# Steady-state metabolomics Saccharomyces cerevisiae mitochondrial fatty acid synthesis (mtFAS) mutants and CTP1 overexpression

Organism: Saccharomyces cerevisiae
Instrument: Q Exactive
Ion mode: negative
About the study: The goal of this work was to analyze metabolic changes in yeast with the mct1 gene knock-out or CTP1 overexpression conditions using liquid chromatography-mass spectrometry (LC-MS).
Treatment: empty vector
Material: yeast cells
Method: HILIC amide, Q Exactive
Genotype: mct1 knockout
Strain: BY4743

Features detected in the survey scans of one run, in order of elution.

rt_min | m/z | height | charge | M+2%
4.72 | 268.059 | 3.6e6 | - | -
4.72 | 132.900 | 3.2e6 | - | -
4.72 | 197.072 | 3.2e6 | - | -
4.72 | 243.135 | 3.1e6 | - | -
4.72 | 277.119 | 3.1e6 | - | -
4.72 | 155.866 | 3.1e6 | - | -
4.72 | 152.002 | 2.9e6 | - | -
4.72 | 135.971 | 2.4e6 | - | -
4.72 | 190.037 | 2.4e6 | - | -
4.72 | 254.116 | 2.3e6 | - | -
4.72 | 364.107 | 2.3e6 | - | -
4.72 | 287.140 | 2.2e6 | - | -
4.72 | 274.076 | 2.2e6 | - | -
4.72 | 243.171 | 2.1e6 | - | -
4.72 | 184.044 | 1.4e6 | - | -
4.74 | 134.047 | 6.8e6 | - | -
4.75 | 602.219 | 1.6e6 | - | -
4.75 | 82.030 | 3.7e6 | - | -
4.75 | 124.015 | 1.7e6 | - | -
4.76 | 82.041 | 4.5e6 | - | -
4.76 | 604.216 | 1.6e6 | - | -
4.78 | 82.041 | 5.0e6 | - | -
4.78 | 82.030 | 4.9e6 | - | -
4.78 | 92.029 | 1.3e6 | - | -
4.78 | 120.021 | 7.5e6 | - | -
4.78 | 155.037 | 7.1e6 | 1 | -
4.78 | 147.031 | 5.9e6 | - | -
4.78 | 159.031 | 5.8e6 | - | -
4.78 | 121.028 | 4.2e6 | - | -
4.78 | 144.044 | 3.0e6 | - | -
4.78 | 97.005 | 2.1e6 | - | -
4.78 | 197.058 | 2.0e6 | - | -
4.79 | 141.021 | 3.2e6 | - | -
4.79 | 144.021 | 2.7e6 | - | -
4.79 | 118.005 | 2.7e6 | - | -
4.79 | 102.010 | 2.2e6 | - | -
4.79 | 145.016 | 2.1e6 | - | -
4.79 | 158.046 | 1.0e7 | - | -
4.79 | 135.895 | 5.2e6 | - | -
4.80 | 82.030 | 3.9e6 | - | -
